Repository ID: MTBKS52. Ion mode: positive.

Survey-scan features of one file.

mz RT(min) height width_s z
102.087 0.06 1.2e1 4 -
130.005 0.14 1.3e1 5 -
159.965 0.14 1.0e1 5 -
143.960 0.16 2.2e1 7 -
139.961 0.16 1.0e1 7 -
117.934 0.19 2.4e1 9 -
186.958 0.21 2.2e1 6 -
143.963 0.22 2.0e1 4 -
157.994 0.23 1.5e1 5 -
118.943 0.23 9.1e0 3 -
102.090 0.23 7.8e0 4 -
115.962 0.24 7.1e0 4 -
111.972 0.25 7.1e0 3 -
241.885 0.25 6.6e0 2 -
100.936 0.26 7.1e0 5 -
143.957 0.28 1.6e1 5 -
159.962 0.29 8.1e0 5 -
195.908 0.31 8.5e0 6 -
139.961 0.31 8.1e0 4 -
135.941 0.33 1.2e1 9 -
142.957 0.33 1.2e1 18 -
130.012 0.35 1.0e1 8 -
102.012 0.35 9.1e0 5 -
186.955 0.36 2.5e1 10 -
102.089 0.36 1.4e1 11 -
114.964 0.36 8.1e0 4 -
112.958 0.36 1.4e1 4 -
139.965 0.37 1.4e1 3 -
135.948 0.37 1.2e1 7 -
281.050 0.40 7.1e0 6 -
100.934 0.41 7.1e0 2 -
102.020 0.41 7.7e0 2 -
117.936 0.42 2.1e1 8 -
100.930 0.44 6.6e0 2 -
107.949 0.46 8.6e0 4 -
143.957 0.47 2.1e1 7 -
195.911 0.47 9.1e0 3 -
135.946 0.50 9.7e0 3 -
128.952 0.53 3.5e1 4 -
107.953 0.53 9.1e0 11 -
118.942 0.54 1.4e1 6 -
151.947 0.54 6.1e0 4 -
303.889 0.55 1.1e1 2 -
102.013 0.55 8.6e0 7 -
182.980 0.56 8.9e0 3 -
223.056 0.56 6.1e0 6 -
128.948 0.57 3.3e1 8 -
241.880 0.57 9.8e0 5 -
117.937 0.59 2.3e1 7 -
155.000 0.62 7.1e0 5 -
186.954 0.63 2.2e1 5 -
258.891 0.63 1.1e1 5 -
137.967 0.63 8.1e0 7 -
128.951 0.64 4.0e1 4 -
118.942 0.66 1.8e1 2 -
527.871 0.70 5.4e1 3 -
555.842 0.70 4.9e1 3 -
100.024 0.70 4.7e1 4 -
117.947 0.70 4.4e1 3 -
411.918 0.70 3.6e1 3 -
123.039 0.70 3.3e1 3 -
110.307 0.70 9.6e0 3 -
525.891 0.71 5.0e1 4 -
612.872 0.71 3.8e1 3 -
674.808 0.71 3.2e1 3 -
110.264 0.71 2.5e1 3 -
130.017 0.71 2.4e1 5 -
473.821 0.71 1.6e1 4 -
816.739 0.71 1.0e1 3 -
441.872 0.72 5.3e1 3 -
526.891 0.72 4.5e1 3 -
327.890 0.72 3.9e1 4 -
152.036 0.72 3.0e1 4 -
475.781 0.72 2.9e1 3 -
132.997 0.72 2.9e1 4 -
263.934 0.72 2.9e1 3 -
149.954 0.72 2.7e1 4 -
483.848 0.72 2.7e1 3 -
203.922 0.72 1.8e1 4 -
153.949 0.72 1.2e1 4 -
285.893 0.73 4.1e1 3 -
245.867 0.73 2.3e1 2 -
267.929 0.73 1.9e1 4 -
846.618 0.77 5.6e1 3 -
1199.426 0.77 5.5e1 3 -
1083.473 0.78 5.7e1 3 -
1201.420 0.79 5.4e1 3 -
1173.424 0.79 4.8e1 4 -
1542.236 0.79 4.5e1 3 -
914.549 0.79 4.4e1 4 -
1408.319 0.79 2.9e1 3 -
1192.420 0.79 4.0e1 4 -
1024.516 0.79 3.2e1 3 -
131.053 0.84 5.4e1 4 -
291.130 0.85 3.9e1 2 -
203.049 0.88 3.3e1 3 -
503.203 0.94 5.6e1 5 -
115.040 0.94 3.7e1 4 -
1407.919 0.94 1.9e1 3 -
432.169 0.95 5.2e1 3 -
364.069 0.95 4.7e1 3 -
128.043 0.95 3.6e1 3 -
204.087 0.95 3.5e1 2 -
696.200 0.95 3.4e1 5 1
1578.440 0.95 3.1e1 3 2
1396.411 0.95 2.5e1 3 -
561.200 0.95 1.8e1 3 -
558.076 0.96 5.7e1 6 -
136.062 0.96 5.3e1 2 -
448.158 0.96 5.0e1 5 -
1750.007 0.96 5.0e1 3 -
152.055 0.96 4.1e1 3 -
245.111 0.96 3.9e1 2 -
360.149 0.96 3.5e1 4 -
867.764 0.96 3.4e1 4 -
1080.231 0.96 3.1e1 5 -
547.146 0.96 1.6e1 5 -
134.043 0.96 5.3e1 8 -
370.078 0.96 3.5e1 4 -
146.095 0.96 2.7e1 3 -
133.063 0.96 2.4e1 6 -
1139.246 0.97 3.3e1 4 -
397.040 0.98 4.2e1 8 -
776.102 0.98 3.5e1 6 -
805.155 0.98 2.9e1 6 -
486.038 0.98 2.3e1 5 -
861.104 0.98 1.7e1 4 -
531.051 0.99 4.1e1 6 -
836.118 0.99 3.6e1 8 -
775.122 0.99 3.0e1 6 -
1202.234 0.99 2.3e1 3 -
841.055 0.99 8.1e0 4 -
805.171 1.00 2.8e1 3 1
744.091 1.00 8.1e0 4 -
275.988 1.01 5.5e1 6 -
174.884 1.01 8.1e0 4 -
531.059 1.02 4.1e1 7 -
495.004 1.03 3.8e1 7 -
210.945 1.03 1.5e1 4 -
258.112 1.05 6.1e0 5 -
189.039 1.06 1.9e1 11 -
128.952 1.06 9.1e0 5 -
129.025 1.06 8.6e0 4 -
159.943 1.07 9.9e0 5 -
111.044 1.07 9.1e0 5 -
177.959 1.08 8.4e0 6 -
275.985 1.09 3.2e1 2 -
143.032 1.09 1.4e1 3 -
185.011 1.10 2.1e1 5 -
393.981 1.10 2.1e1 3 -
334.971 1.10 1.6e1 5 -
143.959 1.10 8.1e0 5 -
543.117 1.11 3.5e1 6 1
322.968 1.11 3.3e1 6 -
348.070 1.11 2.2e1 6 -
104.070 1.11 6.6e0 6 -
321.958 1.12 3.4e1 5 -
127.034 1.12 2.0e1 6 -
231.968 1.12 1.7e1 4 -
324.014 1.12 1.4e1 3 -
102.055 1.12 1.1e1 4 -
348.066 1.12 2.4e1 5 -
247.041 1.13 3.3e1 10 -
129.018 1.13 1.5e1 4 -
394.981 1.13 1.3e1 6 -
177.954 1.13 8.1e0 6 -
721.062 1.13 7.1e0 5 -
115.041 1.14 1.8e1 9 -
139.034 1.15 2.9e1 5 -
433.010 1.15 1.0e1 3 -
490.171 1.15 9.1e0 4 -
149.056 1.15 6.1e0 3 -
133.060 1.16 1.1e1 5 -
145.042 1.16 7.0e0 4 -
325.044 1.17 3.7e1 4 -
362.994 1.17 3.6e1 6 -
175.112 1.17 7.1e0 5 -
143.953 1.18 1.2e1 4 -
102.088 1.18 9.1e0 13 -
101.018 1.18 7.1e0 5 -
382.076 1.18 4.6e1 9 -
259.953 1.18 1.2e1 4 -
102.092 1.18 1.0e1 6 -
114.973 1.18 9.3e0 7 -
260.966 1.19 1.2e1 3 -
433.015 1.22 8.1e0 3 -
514.113 1.23 3.0e1 4 -
143.030 1.23 8.7e0 3 -
265.020 1.23 7.1e0 5 -
127.038 1.24 2.4e1 6 -
383.077 1.25 2.1e1 7 -
174.074 1.25 1.6e1 4 -
113.964 1.26 2.8e1 17 -
128.953 1.27 2.0e1 9 -
114.970 1.27 1.0e1 3 -
476.149 1.27 6.1e0 4 -
152.054 1.28 4.8e1 4 -
382.084 1.28 2.7e1 6 -
157.007 1.29 1.1e1 5 -
139.032 1.29 1.0e1 6 -
490.168 1.29 7.1e0 5 -
261.050 1.30 2.9e1 3 -
145.966 1.30 1.3e1 4 -
109.027 1.30 1.0e1 5 -
365.099 1.31 2.9e1 7 -
276.117 1.31 1.0e1 5 -
158.965 1.34 3.1e1 10 -
275.987 1.34 2.5e1 3 -
141.957 1.35 5.6e1 14 -
185.006 1.35 5.4e1 6 -
147.072 1.35 1.4e1 2 -
143.963 1.36 1.3e1 3 -
127.036 1.38 1.4e1 7 -
125.025 1.38 1.3e1 5 -
102.052 1.39 8.1e0 3 -
128.953 1.40 2.6e1 4 -
147.077 1.40 8.4e0 4 -
158.961 1.40 2.9e1 6 -
123.052 1.41 9.1e0 7 -
269.970 1.42 1.4e1 3 -
434.971 1.42 1.3e1 4 -
118.943 1.42 6.9e0 7 -
104.052 1.43 3.4e1 5 -
189.037 1.43 1.9e1 6 -
130.963 1.43 1.8e1 15 -
401.959 1.43 8.7e0 3 -
101.022 1.43 7.1e0 6 -
139.034 1.44 8.1e0 5 -
128.952 1.46 1.9e1 4 -
465.982 1.46 1.3e1 5 -
413.080 1.47 8.6e0 4 -
227.012 1.48 5.6e1 4 -
405.977 1.48 5.6e1 4 -
125.023 1.48 5.5e1 2 -
143.033 1.48 5.5e1 4 -
141.017 1.48 4.4e1 4 -
643.150 1.49 1.8e1 5 -
440.982 1.50 5.5e1 3 -
449.969 1.50 4.8e1 3 -
189.119 1.50 3.8e1 3 -
323.078 1.50 1.6e1 3 -
643.179 1.50 1.5e1 4 -
215.016 1.51 4.3e1 3 -
147.025 1.51 3.6e1 3 -
588.051 1.51 1.1e1 4 -
407.994 1.51 1.0e1 5 -
115.033 1.51 9.0e0 4 -
486.010 1.51 7.1e0 3 -
586.121 1.51 6.1e0 3 -
394.988 1.51 4.5e1 3 1
406.145 1.51 3.1e1 2 -
391.978 1.51 2.9e1 3 -
291.951 1.51 1.5e1 4 -
193.035 1.51 1.1e1 4 -
229.150 1.52 5.6e1 5 -
188.089 1.52 1.9e1 6 -
104.106 1.52 1.4e1 6 -
102.090 1.53 1.2e1 14 -
230.160 1.53 9.1e0 3 -
297.083 1.55 7.1e0 3 -
114.970 1.56 9.1e0 6 -
193.935 1.56 7.1e0 3 -
130.968 1.57 2.3e1 4 -
381.070 1.57 2.1e1 7 -
158.963 1.58 5.7e1 4 -
256.124 1.58 2.5e1 6 -
127.035 1.58 8.7e0 4 -
128.952 1.60 2.2e1 4 -
261.054 1.60 1.2e1 4 -
397.032 1.61 1.1e1 2 -
117.932 1.62 7.1e0 3 -
115.959 1.62 6.1e0 4 -
170.076 1.62 1.9e1 6 -
337.084 1.62 1.1e1 2 -
158.958 1.63 3.7e1 3 -
152.071 1.63 9.7e0 3 -
287.982 1.63 6.1e0 3 -
193.932 1.64 7.1e0 4 -
113.962 1.65 3.6e1 14 -
118.942 1.65 8.1e0 4 -
184.993 1.67 1.0e1 4 -
158.001 1.68 1.4e1 4 -
117.934 1.68 1.3e1 4 -
124.046 1.69 2.2e1 8 -
182.080 1.70 1.6e1 4 -
145.927 1.70 1.2e1 6 -
142.952 1.70 7.1e0 3 -
127.035 1.71 1.7e1 4 -
275.985 1.72 1.6e1 12 -
128.951 1.72 2.9e1 10 -
117.937 1.72 2.0e1 6 -
130.967 1.73 2.6e1 8 -
157.018 1.73 1.2e1 3 -
385.083 1.74 1.0e1 3 -
643.167 1.76 2.9e1 7 -
166.059 1.76 2.7e1 7 -
121.062 1.76 1.7e1 7 -
148.057 1.78 1.6e1 3 -
135.944 1.78 1.1e1 5 -
118.939 1.78 7.2e0 4 -
163.941 1.80 7.1e0 3 -
385.085 1.81 2.8e1 3 -
157.999 1.81 1.2e1 5 -
697.067 1.81 1.0e1 3 -
139.025 1.81 7.1e0 5 -
514.121 1.82 5.3e1 4 -
186.956 1.82 1.5e1 4 -
143.955 1.83 1.5e1 4 -
102.090 1.83 9.1e0 11 -
360.139 1.84 7.1e0 3 -
245.069 1.85 3.1e1 5 -
115.962 1.85 6.7e0 7 -
229.153 1.86 3.9e1 5 -
158.002 1.86 1.4e1 5 -
205.033 1.87 3.2e1 7 -
540.115 1.87 6.1e0 7 -
666.055 1.89 5.1e1 5 -
538.122 1.89 3.8e1 4 -
298.564 1.89 3.1e1 4 -
111.014 1.89 6.2e0 4 -
113.960 1.90 4.3e1 5 -
308.568 1.90 1.4e1 3 -
102.022 1.90 9.1e0 8 -
152.053 1.91 5.7e1 3 -
279.014 1.91 6.5e0 4 -
141.957 1.93 4.5e1 3 -
142.047 1.93 3.6e1 3 -
233.144 1.93 2.9e1 2 -
189.123 1.94 2.8e1 4 -
128.953 1.94 2.3e1 5 -
130.969 1.95 2.8e1 8 -
114.974 1.96 8.3e0 7 -
260.160 1.98 3.1e1 3 -
230.999 1.98 6.1e0 3 -
241.152 1.99 1.9e1 5 -
916.291 2.00 1.1e1 4 -
159.027 2.00 6.9e0 2 -
318.158 2.00 9.1e0 3 -
130.965 2.01 3.5e1 14 -
128.949 2.01 3.2e1 13 -
116.071 2.05 1.9e1 5 -
261.056 2.05 8.1e0 2 -
184.982 2.05 6.1e0 4 -
114.981 2.06 6.6e0 6 -
102.011 2.08 7.8e0 3 -
158.003 2.10 2.3e1 10 -
114.968 2.11 1.2e1 5 -
275.881 2.12 9.1e0 4 -
550.110 2.15 1.0e1 3 -
130.969 2.16 4.2e1 4 -
203.081 2.21 1.6e1 3 -
182.964 2.21 1.0e1 5 -
186.955 2.22 2.3e1 4 -
150.051 2.23 1.6e1 3 -
275.114 2.26 1.4e1 4 -
130.966 2.27 4.4e1 31 -
209.046 2.29 2.5e1 3 -
130.011 2.30 1.5e1 2 -
154.994 2.31 8.8e0 4 -
128.951 2.32 3.8e1 20 -
303.148 2.32 1.4e1 6 -
539.119 2.32 7.1e0 3 -
102.094 2.33 7.1e0 3 -
112.015 2.33 6.2e0 5 -
128.954 2.34 3.4e1 7 -
158.003 2.35 2.7e1 10 -
115.966 2.36 1.0e1 6 -
139.024 2.36 9.1e0 5 -
120.077 2.37 8.1e0 4 -
130.002 2.37 7.5e0 6 -
112.962 2.38 7.1e0 4 -
348.183 2.38 7.1e0 4 -
217.156 2.39 2.5e1 3 -
215.136 2.40 1.5e1 5 -
215.142 2.42 1.3e1 6 -
179.048 2.42 1.3e1 5 -
102.090 2.42 1.1e1 6 -
149.954 2.45 6.8e0 7 -
111.981 2.46 1.2e1 11 -
128.950 2.47 3.6e1 7 -
138.058 2.47 1.1e1 4 -
417.221 2.49 8.1e0 4 -
434.159 2.49 1.4e1 2 -
115.962 2.50 1.3e1 7 -
189.952 2.53 2.3e1 5 -
111.018 2.53 1.8e1 11 -
114.973 2.53 1.7e1 7 -
161.960 2.53 9.1e0 4 -
186.960 2.55 1.5e1 3 -
107.045 2.55 9.6e0 2 -
102.088 2.55 9.1e0 8 -
117.930 2.55 8.1e0 8 -
149.060 2.56 2.9e1 3 -
452.159 2.56 2.0e1 3 -
139.022 2.56 8.1e0 6 -
110.012 2.57 6.1e0 3 -
169.976 2.60 7.1e0 6 -
141.958 2.60 4.9e1 6 -
434.153 2.60 3.2e1 7 -
102.007 2.60 1.1e1 3 -
